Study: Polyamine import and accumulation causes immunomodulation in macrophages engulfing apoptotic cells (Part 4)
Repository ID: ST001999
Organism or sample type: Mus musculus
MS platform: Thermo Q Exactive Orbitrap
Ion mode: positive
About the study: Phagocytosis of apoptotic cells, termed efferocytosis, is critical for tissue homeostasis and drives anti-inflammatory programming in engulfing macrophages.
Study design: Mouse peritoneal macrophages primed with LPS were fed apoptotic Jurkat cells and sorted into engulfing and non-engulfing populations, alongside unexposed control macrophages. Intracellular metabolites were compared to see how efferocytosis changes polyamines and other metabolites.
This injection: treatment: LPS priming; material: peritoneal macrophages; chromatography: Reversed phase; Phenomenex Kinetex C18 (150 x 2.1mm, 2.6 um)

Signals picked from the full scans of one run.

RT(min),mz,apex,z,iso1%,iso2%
1.80,74.097,1.5e7,1,4,-
1.80,112.018,1.1e7,-,-,-
1.80,84.064,7.4e6,-,-,-
1.80,156.990,5.6e6,1,4,34
1.80,184.985,3.4e6,1,5,35
1.80,139.988,2.9e6,1,4,35
1.80,90.507,1.6e6,-,-,-
1.80,172.133,1.0e7,1,9,-
1.80,217.191,4.8e6,1,11,-
1.80,124.087,2.4e6,-,-,-
1.80,111.522,2.3e6,-,-,-
1.80,109.522,2.3e6,-,-,-
1.81,83.061,1.8e8,-,-,-
1.84,74.097,1.6e7,-,-,-
1.84,132.531,4.4e6,-,-,-
1.84,158.190,2.4e6,1,8,-
1.85,83.061,2.1e8,-,-,-
1.85,74.097,1.4e7,-,-,-
1.85,101.071,2.6e6,-,-,-
1.87,163.133,2.7e6,1,8,11
1.88,83.061,2.2e8,1,5,-
1.88,131.533,1.1e7,-,-,-
1.88,76.040,7.0e6,1,2,-
1.88,110.020,6.1e6,-,-,-
1.88,84.058,1.8e6,1,4,-
1.88,223.988,1.7e6,-,-,-
1.88,105.043,1.6e6,1,5,-
1.89,83.061,2.2e8,1,5,-
1.89,183.078,6.0e6,1,6,-
1.89,121.065,3.3e6,1,7,-
1.90,74.097,9.6e6,-,-,-
1.90,139.075,1.8e6,1,8,-
1.92,244.190,4.2e6,1,13,-
1.92,226.180,2.6e6,1,15,-
1.92,74.097,9.7e6,-,-,-
1.93,83.061,2.0e8,-,-,-
1.93,97.076,1.8e6,-,-,-
1.95,74.097,1.0e7,-,-,-
1.95,84.064,1.0e7,-,-,-
1.95,214.180,2.8e6,1,12,-
1.97,74.097,8.5e6,-,-,-
2.00,83.061,8.8e7,1,6,-
2.00,228.195,5.1e6,1,13,1
2.02,74.097,2.5e6,-,-,-
2.05,140.082,2.2e6,-,-,-
2.08,140.082,3.8e6,-,-,-
2.09,100.063,2.6e6,-,-,-
2.12,85.040,2.0e6,-,-,-
2.13,83.061,4.0e7,-,-,-
2.13,85.040,3.0e6,-,-,-
2.15,81.045,5.1e6,-,-,-
2.16,100.063,7.3e6,-,-,-
2.16,113.071,5.7e6,-,-,-
2.16,76.040,2.0e6,-,-,-
2.16,117.066,1.5e6,1,4,-
2.18,81.045,7.8e6,-,-,-
2.18,76.040,1.9e6,-,-,-
2.19,83.061,6.5e7,1,5,-
2.19,101.071,2.1e6,-,-,-
2.19,100.063,8.7e6,-,-,-
2.19,99.056,2.2e6,-,-,-
2.21,76.040,3.2e6,-,-,-
2.21,99.056,2.4e6,1,5,-
2.24,83.061,5.5e7,1,5,-
2.24,72.069,2.1e6,-,-,-
2.24,100.063,9.5e6,-,-,-
2.24,85.040,5.3e6,-,-,-
2.24,71.061,1.8e6,-,-,-
2.27,99.056,3.3e6,-,-,-
2.28,140.082,1.3e7,1,6,-
2.28,179.092,3.1e6,-,-,-
2.28,76.040,3.1e6,1,2,-
2.28,71.061,2.1e6,1,4,-
2.29,85.040,5.6e6,-,-,-
2.29,76.040,2.6e6,-,-,-
2.30,83.061,5.2e7,-,-,-
2.31,338.341,1.7e6,1,23,3
2.33,100.063,1.3e7,-,-,-
2.33,81.045,1.1e7,-,-,-
2.33,83.061,6.4e7,-,-,-
2.33,113.071,8.5e6,1,5,-
2.33,85.040,7.0e6,-,-,-
2.33,99.056,3.9e6,-,-,-
2.33,72.069,2.7e6,-,-,-
2.33,71.061,2.1e6,-,-,-
2.33,74.097,1.7e6,-,-,-
2.34,100.064,6.7e6,-,-,-
2.34,124.087,8.8e6,1,6,-
2.38,100.063,1.4e7,1,4,-
2.38,81.045,9.0e6,-,-,-
2.38,85.040,7.3e6,-,-,-
2.39,83.061,4.9e7,1,4,-
2.39,81.045,6.5e6,-,-,-
2.41,99.056,3.7e6,1,2,-
2.41,72.069,1.9e6,-,-,-
2.43,76.040,2.0e6,-,-,-
2.44,83.061,4.8e7,-,-,-
2.44,99.056,2.9e6,-,-,-
2.47,85.040,3.7e6,-,-,-
2.47,100.064,6.2e6,-,-,-
2.47,72.069,2.1e6,-,-,-
2.47,84.064,2.0e6,-,-,-
2.47,74.097,1.6e6,-,-,-
2.50,100.063,9.0e6,-,-,-
2.52,81.045,6.9e6,-,-,-
2.52,85.040,5.7e6,-,-,-
2.52,100.063,1.0e7,1,4,-
2.53,85.040,4.3e6,-,-,-
2.54,83.061,3.9e7,1,3,-
2.54,72.069,1.9e6,-,-,-
2.55,81.045,6.6e6,-,-,-
2.58,83.061,1.2e7,-,-,-
2.58,85.040,5.6e6,-,-,-
2.58,72.069,1.6e6,-,-,-
2.59,83.061,3.3e7,-,-,-
2.59,99.056,2.6e6,1,5,-
2.60,81.045,4.9e6,-,-,-
2.63,83.061,4.5e7,1,5,-
2.63,99.056,3.2e6,-,-,-
2.63,81.045,8.3e6,-,-,-
2.63,72.069,2.0e6,-,-,-
2.64,85.040,5.0e6,-,-,-
2.65,100.063,9.0e6,-,-,-
2.65,81.045,9.6e6,-,-,-
2.67,72.069,1.8e6,-,-,-
2.68,83.061,5.3e7,1,5,-
2.68,100.063,9.3e6,-,-,-
2.68,140.082,9.1e6,-,-,-
2.68,113.071,7.3e6,-,-,-
2.68,85.040,5.6e6,-,-,-
2.68,99.056,3.4e6,-,-,-
2.68,72.069,1.9e6,-,-,-
2.69,81.045,4.8e6,-,-,-
2.72,83.061,3.0e7,-,-,-
2.72,81.045,5.8e6,-,-,-
2.73,85.040,4.1e6,-,-,-
2.74,113.071,5.7e6,-,-,-
2.75,81.045,8.0e6,-,-,-
2.75,83.061,3.0e7,-,-,-
2.77,100.063,8.8e6,-,-,-
2.81,282.278,1.2e7,1,19,2
2.81,85.040,5.5e6,-,-,-
2.81,76.040,1.7e6,-,-,-
2.81,99.056,3.6e6,1,3,-
2.84,84.064,2.7e6,-,-,-
2.84,71.061,1.8e6,-,-,-
2.85,99.056,3.3e6,-,-,-
2.86,83.061,5.2e7,-,-,-
2.86,81.045,1.0e7,-,-,-
2.86,72.069,2.2e6,-,-,-
2.88,84.064,2.5e6,-,-,-
2.89,81.045,8.5e6,-,-,-
2.90,100.063,1.7e7,-,-,-
2.91,83.061,6.9e7,1,5,-
2.91,81.045,1.7e7,-,-,-
2.91,140.082,1.1e7,-,-,-
2.91,113.071,1.1e7,-,-,-
2.91,85.040,9.5e6,-,-,-
2.91,72.069,3.7e6,-,-,-
2.91,76.040,2.9e6,1,2,-
2.91,71.061,2.5e6,1,3,-
2.91,101.071,2.1e6,-,-,-
2.94,81.045,1.2e7,-,-,-
2.95,83.061,5.7e7,-,-,-
2.95,71.061,1.5e6,-,-,-
2.97,72.069,2.9e6,-,-,-
2.98,85.040,6.4e6,-,-,-
2.98,99.056,4.6e6,1,4,-
2.98,76.040,2.0e6,-,-,-
3.01,76.040,1.5e6,-,-,-
3.04,99.056,4.5e6,-,-,-
3.06,83.061,6.0e7,1,3,-
3.06,71.061,1.7e6,-,-,-
3.06,124.087,1.1e7,-,-,-
3.06,84.064,3.1e6,1,2,-
3.06,101.071,2.4e6,-,-,-
3.07,81.045,1.2e7,-,-,-
3.07,85.040,7.3e6,-,-,-
3.07,163.097,1.9e6,-,-,-
3.07,100.063,1.2e7,-,-,-
3.07,140.082,1.0e7,-,-,-
3.07,72.069,2.7e6,-,-,-
3.07,76.040,1.9e6,-,-,-
3.09,83.061,4.1e7,1,5,-
3.09,81.045,1.0e7,-,-,-
3.15,85.040,5.0e6,-,-,-
3.16,85.040,7.8e6,-,-,-
3.16,72.069,2.8e6,-,-,-
3.17,105.043,2.6e6,1,4,-
3.17,83.061,6.6e7,1,5,-
3.17,101.071,2.6e6,-,-,-
3.18,81.045,1.5e7,-,-,-
3.20,83.061,5.4e7,1,3,-
3.20,100.063,1.3e7,-,-,-
3.20,85.040,7.5e6,-,-,-
3.20,76.040,3.0e6,-,-,-
3.20,72.069,2.7e6,-,-,-
3.20,71.061,2.1e6,-,-,-
3.23,83.061,3.9e7,1,0,-
3.23,72.069,2.2e6,-,-,-
3.23,163.098,1.5e6,-,-,-
3.24,76.040,1.8e6,-,-,-
3.29,101.071,2.3e6,-,-,-
3.31,83.061,6.1e7,1,5,-
3.31,76.040,1.9e6,1,3,-
3.31,81.045,1.7e7,-,-,-
3.31,85.040,8.6e6,-,-,-
3.34,83.061,6.2e7,1,5,-
3.34,99.056,7.3e6,1,3,-
3.35,81.045,1.5e7,-,-,-
3.35,85.040,8.9e6,-,-,-
3.35,71.061,2.2e6,-,-,-
3.35,76.040,2.1e6,-,-,-
3.39,84.064,2.3e6,-,-,-
3.39,85.040,8.7e6,-,-,-
3.39,101.071,2.4e6,-,-,-
3.40,81.045,1.6e7,-,-,-
3.40,76.040,1.6e6,-,-,-
3.40,100.063,1.7e7,-,-,-
3.40,99.056,7.6e6,1,4,-
3.41,85.040,9.5e6,-,-,-
3.41,72.069,2.9e6,-,-,-
3.43,83.061,5.2e7,1,3,-
3.43,84.064,2.5e6,-,-,-
3.43,100.063,1.7e7,-,-,-
3.44,85.040,8.8e6,-,-,-
3.44,81.045,1.7e7,-,-,-
3.44,99.056,7.4e6,-,-,-
3.47,83.061,4.6e7,-,-,-
3.49,83.061,5.9e7,1,5,-
3.50,100.064,8.3e6,-,-,-
3.55,83.061,6.3e7,1,4,-
3.55,81.045,1.8e7,1,5,-
3.55,100.063,1.8e7,1,4,-
3.55,124.087,1.5e7,1,6,-
3.55,140.082,1.1e7,-,-,-
3.55,113.071,1.0e7,1,5,-
3.55,99.056,7.9e6,-,-,-
3.55,76.040,4.3e6,1,2,-
3.55,72.069,4.3e6,1,3,-
3.55,179.092,3.7e6,1,8,-
3.55,101.071,2.8e6,-,-,-
3.55,71.061,2.2e6,-,-,-
3.55,163.097,2.1e6,1,8,-
3.55,122.071,1.8e6,1,5,1
3.56,84.064,3.1e6,-,-,-
3.57,85.040,1.1e7,1,3,-
3.57,76.040,2.8e6,-,-,-
3.60,83.061,5.7e7,-,-,-
3.61,85.040,8.4e6,-,-,-
3.61,81.045,2.0e7,-,-,-
3.61,100.063,1.9e7,-,-,-
3.61,99.056,8.6e6,1,2,-
3.61,72.069,4.3e6,-,-,-
3.62,83.061,3.8e7,1,8,-
3.64,105.043,2.0e6,-,-,-
3.65,85.040,9.2e6,-,-,-
3.65,84.064,2.9e6,1,2,-
3.65,71.061,1.6e6,-,-,-
3.68,83.061,5.5e7,-,-,-
3.68,81.045,1.6e7,-,-,-
3.69,85.040,9.8e6,-,-,-
3.73,83.061,5.5e7,1,0,-
3.73,124.087,1.4e7,-,-,-
3.73,85.040,9.1e6,-,-,-
3.73,140.082,8.5e6,-,-,-
3.73,113.071,7.7e6,-,-,-
3.73,99.056,6.8e6,1,2,-
3.73,84.064,2.7e6,-,-,-
3.73,101.071,2.3e6,-,-,-
3.73,71.061,1.9e6,-,-,-
3.73,76.040,2.6e6,-,-,-
3.78,226.951,2.3e7,-,-,-
3.78,158.964,9.5e6,-,-,-
3.78,69.046,3.9e6,-,-,-
3.78,130.098,2.2e6,-,-,-
3.78,216.922,1.6e6,-,-,-
3.78,88.068,1.6e6,-,-,-
3.78,124.087,1.3e8,1,6,-
3.78,101.071,5.9e7,1,4,-
3.78,105.043,4.4e7,1,4,-
3.78,89.069,2.0e7,1,6,-
3.78,247.166,1.8e7,1,12,-
3.78,110.072,1.3e7,-,-,-
3.78,97.076,1.0e7,1,5,-
3.78,153.138,9.4e6,1,9,-
3.78,238.907,4.4e6,-,-,-
3.78,138.102,4.4e6,-,-,-
3.78,123.092,3.4e6,1,11,-
3.78,109.076,2.5e6,-,-,-
3.78,150.128,2.2e6,-,-,-
3.78,144.113,2.1e6,-,-,-
3.78,127.087,1.6e6,-,-,-
3.78,122.097,1.6e6,-,-,-
3.78,166.108,1.6e6,-,-,-
3.79,332.915,1.9e7,-,-,-
3.79,334.910,1.4e7,-,-,-
3.79,74.097,6.2e6,-,-,-
3.79,125.082,5.8e6,-,-,-
3.79,336.907,3.5e6,-,-,-
3.79,165.113,3.2e6,-,-,-
3.79,91.008,2.8e6,-,-,-
3.79,125.107,2.4e6,-,-,-
3.79,150.102,2.2e6,-,-,-
3.79,137.107,2.0e6,-,-,-
3.79,86.097,1.7e6,-,-,-
3.79,284.910,1.7e6,-,-,-
3.79,111.020,9.0e8,1,0,5
3.79,131.533,5.1e8,1,1,5
3.79,112.018,3.3e8,-,-,-
3.79,132.531,2.0e8,-,-,-
3.79,184.985,1.6e8,1,5,39
3.79,139.988,1.4e8,1,4,39
3.79,111.522,7.4e7,-,-,-
3.79,181.014,6.7e7,1,5,36
3.79,226.011,6.7e7,1,7,39
3.79,90.507,6.5e7,-,-,-
3.79,102.034,6.4e7,-,-,-
3.79,111.519,5.4e7,-,-,-
3.79,132.035,5.3e7,-,-,-
3.79,156.990,4.2e7,1,3,33
3.79,144.982,2.6e7,1,4,40
3.79,112.520,2.5e7,-,-,-
3.79,91.505,2.4e7,-,-,-
3.79,133.033,1.8e7,-,-,-
3.79,207.017,1.6e7,1,6,39
3.79,140.996,1.3e7,-,-,-
3.79,114.017,1.3e7,-,-,-
3.79,182.022,1.2e7,-,-,-
3.79,99.513,1.0e7,-,-,-
3.79,120.026,9.8e6,-,-,-
3.79,132.032,8.3e6,-,-,-
3.79,188.978,7.2e6,-,-,-
3.79,198.017,7.0e6,-,-,-
3.79,134.530,5.9e6,-,-,-
3.79,143.981,5.5e6,-,-,-
3.79,215.983,5.4e6,-,-,-
3.79,143.959,4.9e6,-,-,-
3.79,184.017,4.7e6,-,-,-
3.79,142.991,4.5e6,-,-,-
3.79,98.961,4.4e6,-,-,-
3.79,100.510,4.0e6,-,-,-
3.79,121.023,3.8e6,-,-,-
3.79,230.004,3.6e6,-,-,-
3.79,200.012,3.4e6,-,-,-
3.79,217.979,3.3e6,-,-,-
3.79,92.504,3.1e6,-,-,-
3.79,174.956,3.0e6,-,-,-
3.79,115.964,2.9e6,-,-,-
3.79,134.032,2.9e6,-,-,-
3.79,152.047,2.2e6,-,-,-
3.79,142.984,2.1e6,-,-,-
3.79,145.954,2.0e6,-,-,-
3.79,118.028,2.0e6,-,-,-
3.79,190.978,1.9e6,-,-,-
3.79,315.928,1.9e6,-,-,-
3.79,160.983,1.8e6,-,-,-
3.79,324.882,1.8e6,-,-,-
3.79,176.492,1.8e6,-,-,-
3.79,70.992,1.7e6,-,-,-
3.80,109.522,3.4e7,-,-,-
3.80,98.512,1.8e7,-,-,-
3.80,112.518,6.2e6,-,-,-
3.80,185.983,6.2e6,-,-,-
3.80,181.988,5.5e6,-,-,-
3.80,330.915,5.0e6,-,-,-
3.80,100.012,3.4e6,-,-,-
3.80,314.942,2.9e6,-,-,-
3.80,237.019,2.7e6,-,-,-
3.80,151.035,2.3e6,-,-,-
3.80,102.034,2.9e8,-,-,-
3.80,122.547,1.3e8,1,1,2
3.80,89.507,5.7e7,-,-,-
3.80,167.012,5.6e7,1,3,-
3.80,102.536,2.5e7,-,-,-
3.80,94.046,1.6e7,-,-,-
3.80,130.522,1.6e7,1,6,7
3.80,195.993,1.5e7,-,-,-
3.80,167.998,1.4e7,1,3,3
3.80,123.049,1.3e7,-,-,-
3.80,208.039,1.1e7,1,8,-
3.80,116.524,9.8e6,-,-,-
3.80,108.023,8.8e6,-,-,-
3.80,165.983,8.6e6,-,-,-
3.80,104.031,6.3e6,-,-,-
3.80,125.986,5.5e6,-,-,-
3.80,140.951,5.4e6,1,14,-
3.80,125.530,4.5e6,-,-,-
3.80,102.533,3.9e6,-,-,-
3.80,149.988,3.6e6,-,-,-
3.80,137.037,3.6e6,-,-,-
3.80,91.006,3.6e6,-,-,-
3.80,68.994,3.6e6,-,-,-
3.80,98.014,2.4e6,-,-,-
3.80,181.977,2.3e6,-,-,-
3.80,126.972,2.0e6,-,-,-
3.80,99.013,1.9e6,-,-,-
3.80,193.006,1.9e6,-,-,-
3.80,95.044,1.8e6,-,-,-
3.80,103.032,1.8e6,-,-,-
